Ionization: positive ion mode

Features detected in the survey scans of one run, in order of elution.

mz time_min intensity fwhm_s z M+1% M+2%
348.175 2.33 2.6e3 2 - - -
601.365 2.33 2.5e3 2 - - -
159.092 2.34 1.5e4 2 - - -
132.080 2.34 1.2e4 2 1 14 -
117.057 2.34 1.2e4 2 - - -
115.054 2.34 1.1e4 2 1 14 -
622.326 2.34 1.1e4 3 - - -
130.065 2.34 9.0e3 2 - - -
373.003 2.34 7.7e3 2 1 12 -
142.065 2.34 7.0e3 2 - - -
306.039 2.34 7.0e3 2 - - -
302.080 2.34 5.6e3 2 - - -
284.071 2.34 5.3e3 2 - - -
188.318 2.34 5.2e3 1 - - -
447.137 2.34 3.8e3 2 - - -
160.075 2.34 3.1e3 2 - - -
341.009 2.34 2.6e3 2 - - -
193.522 2.34 2.6e3 2 - - -
311.028 2.34 2.5e3 2 - - -
375.033 2.34 2.2e3 2 - - -
622.073 2.34 8.4e3 3 2 98 -
227.078 2.34 7.9e3 3 - - -
365.182 2.34 7.4e3 3 2 48 -
497.865 2.34 4.0e3 2 - - -
622.825 2.34 3.6e3 3 - - -
498.262 2.34 3.5e3 3 - - -
391.013 2.34 3.0e3 3 - - -
178.133 2.34 2.5e3 5 - - -
443.244 2.34 2.3e3 2 - - -
498.468 2.34 2.3e3 2 - - -
414.906 2.35 6.2e3 3 3 79 -
437.734 2.35 3.7e3 2 - - -
590.315 2.35 3.5e3 3 3 58 -
271.913 2.35 2.7e3 2 - - -
631.813 2.35 2.2e3 2 2 48 -
366.184 2.35 3.5e3 3 3 60 -
376.191 2.35 2.9e3 3 - - -
500.921 2.36 8.2e3 3 3 93 -
375.942 2.36 3.7e3 3 - - -
236.070 2.36 3.6e3 3 - - -
258.130 2.36 2.9e3 4 - - -
471.048 2.36 2.7e3 3 - - -
439.242 2.36 2.5e3 2 3 77 -
513.569 2.36 2.4e3 2 3 78 -
750.875 2.36 2.4e3 2 2 83 -
588.557 2.36 2.2e3 3 2 40 -
257.975 2.37 9.4e3 3 - - -
708.363 2.37 2.9e3 2 - - -
256.954 2.37 2.2e3 3 - - -
708.104 2.37 2.2e3 2 2 122 -
734.301 2.37 1.1e4 2 1 29 13
236.073 2.37 3.8e3 4 - - -
386.627 2.38 9.1e3 2 2 37 -
306.696 2.38 7.4e3 2 2 42 -
485.239 2.38 2.6e3 3 - - -
593.322 2.38 2.5e3 3 - - -
475.252 2.38 1.2e4 2 2 53 -
475.504 2.38 1.2e4 2 - - -
633.331 2.38 9.5e3 3 3 114 -
441.331 2.38 9.2e3 2 1 23 -
114.091 2.38 6.8e3 2 - - -
221.169 2.38 6.5e3 2 2 22 -
360.853 2.38 5.2e3 2 3 49 -
484.992 2.38 3.5e3 2 - - -
645.981 2.38 2.4e3 3 3 96 -
281.113 2.39 9.0e3 2 - - -
658.837 2.39 3.7e3 3 2 70 -
435.233 2.39 3.5e3 3 2 33 -
532.781 2.39 3.1e3 2 2 37 -
540.777 2.39 2.9e3 2 - - -
435.485 2.39 2.6e3 2 - - -
241.995 2.39 2.5e3 6 - - -
476.006 2.39 2.4e3 2 - - -
534.290 2.39 6.0e3 3 3 90 -
400.969 2.39 4.0e3 2 2 34 -
484.739 2.39 3.5e3 3 1 48 -
271.920 2.39 3.3e3 2 - - -
401.221 2.39 3.1e3 2 - - -
70.013 2.40 5.8e3 112 - - -
438.258 2.40 4.0e3 2 - - -
371.627 2.40 2.8e3 2 - - -
704.300 2.40 2.4e3 2 - - -
456.237 2.40 2.3e3 2 - - -
437.261 2.40 1.5e4 2 2 42 -
459.248 2.40 3.5e3 2 2 35 -
448.254 2.40 3.2e3 3 2 65 -
590.055 2.40 2.8e3 3 2 85 -
590.983 2.40 2.3e3 3 - - -
590.302 2.41 4.4e3 2 - - -
195.961 2.41 3.0e3 18 - - -
236.992 2.41 2.8e3 4 - - -
522.782 2.41 2.6e3 2 2 41 -
412.562 2.41 2.4e3 3 - - -
257.979 2.41 9.9e3 7 - - -
482.512 2.41 2.4e3 3 - - -
346.225 2.41 2.4e3 3 - - -
261.143 2.42 1.0e4 2 - - -
145.001 2.42 3.4e3 53 - - -
218.974 2.42 2.6e3 7 - - -
239.966 2.42 7.8e3 4 - - -
292.693 2.42 3.6e3 2 2 30 -
442.562 2.42 3.2e3 2 3 71 -
390.186 2.42 2.9e3 2 - - -
547.621 2.43 1.1e4 2 3 89 -
718.302 2.43 3.2e3 2 - - -
378.630 2.43 3.1e3 2 - - -
560.267 2.43 2.3e3 2 3 78 -
820.923 2.43 2.2e3 2 2 74 -
572.625 2.43 2.5e3 2 - - -
429.470 2.43 2.3e3 2 - - -
475.916 2.44 1.2e4 2 3 80 -
533.865 2.44 6.3e3 2 - - -
505.275 2.44 5.3e3 2 3 75 -
300.202 2.44 4.9e3 3 - - -
667.079 2.44 4.6e3 2 2 46 -
534.063 2.44 4.0e3 2 - - -
321.134 2.44 3.9e3 2 - - -
533.667 2.44 3.8e3 2 - - -
271.916 2.44 3.2e3 3 - - -
713.370 2.44 2.9e3 2 1 42 -
488.566 2.44 2.6e3 2 3 72 -
534.269 2.44 2.4e3 2 - - -
362.636 2.44 9.3e3 2 2 33 -
530.292 2.44 4.4e3 3 2 34 -
667.331 2.44 3.8e3 3 - - -
381.610 2.44 3.8e3 2 2 34 -
155.154 2.45 4.6e3 3 - - -
400.555 2.45 3.8e3 2 3 71 -
271.913 2.45 3.2e3 5 - - -
609.323 2.45 2.9e3 3 2 47 -
406.554 2.45 4.1e3 2 3 63 -
316.210 2.45 3.2e3 2 - - -
586.291 2.45 2.8e3 3 2 70 -
504.933 2.46 3.4e3 3 - - -
218.974 2.46 2.8e3 6 - - -
513.483 2.46 2.4e3 5 - - -
176.554 2.46 3.3e3 124 - - -
513.734 2.46 2.8e3 4 - - -
434.874 2.46 2.7e3 2 3 49 -
622.310 2.46 2.6e3 3 1 29 -
418.198 2.46 2.5e3 2 2 43 -
147.034 2.46 2.2e3 9 - - -
547.947 2.47 7.7e3 2 3 77 -
415.210 2.47 3.8e3 3 - - -
319.133 2.47 2.8e3 2 - - -
437.732 2.47 2.3e3 3 2 49 -
124.041 2.47 2.3e3 54 - - -
301.120 2.48 1.0e4 4 1 14 8
470.723 2.48 7.0e3 2 2 47 -
548.289 2.48 5.8e3 5 3 51 -
506.272 2.48 5.1e3 3 - - -
506.517 2.48 5.0e3 2 - - -
506.766 2.48 3.0e3 2 - - -
319.139 2.48 2.7e3 2 - - -
326.799 2.48 2.6e3 2 3 51 -
258.130 2.48 3.0e3 13 - - -
384.772 2.49 1.1e4 2 2 47 -
477.560 2.49 4.0e3 3 3 70 -
236.073 2.49 3.6e3 11 - - -
230.889 2.49 2.6e3 49 - - -
239.966 2.50 8.1e3 1 - - -
174.022 2.50 6.2e3 2 - - -
274.965 2.50 4.7e3 33 - - -
760.882 2.50 2.4e3 3 2 87 -
146.029 2.50 2.3e3 92 - - -
379.713 2.50 3.2e3 2 - - -
505.264 2.50 2.2e3 2 3 83 -
462.725 2.51 6.8e3 2 2 47 -
269.126 2.51 1.3e4 2 - - -
445.240 2.51 8.3e3 2 3 75 -
458.222 2.51 5.5e3 2 3 70 -
198.941 2.52 1.4e4 1 - - -
318.880 2.52 1.1e4 3 - - -
285.101 2.52 8.6e3 1 - - -
120.082 2.52 7.9e3 1 - - -
88.023 2.52 7.5e3 1 - - -
100.113 2.52 6.9e3 1 - - -
280.096 2.52 5.9e3 3 - - -
368.849 2.52 5.0e3 2 - - -
229.146 2.52 3.9e3 2 - - -
275.983 2.52 2.6e3 5 - - -
361.870 2.52 2.5e3 2 - - -
165.981 2.52 2.3e3 1 - - -
585.375 2.52 1.1e4 2 1 27 -
129.979 2.52 3.2e3 68 - - -
293.190 2.52 3.0e3 3 - - -
247.144 2.52 2.4e3 2 - - -
667.358 2.52 2.3e3 2 2 73 -
352.204 2.52 2.2e3 2 - - -
218.151 2.53 5.8e3 83 - - -
765.368 2.53 1.2e4 3 2 87 -
523.234 2.53 9.2e3 3 3 88 -
392.678 2.53 6.5e3 2 2 41 -
535.880 2.53 2.8e3 2 3 66 -
517.909 2.53 2.5e3 2 3 97 -
392.928 2.54 5.1e3 2 - - -
435.195 2.54 4.0e3 3 2 57 -
784.347 2.54 3.6e3 2 1 48 -
271.920 2.54 3.3e3 3 - - -
295.128 2.54 3.2e3 2 - - -
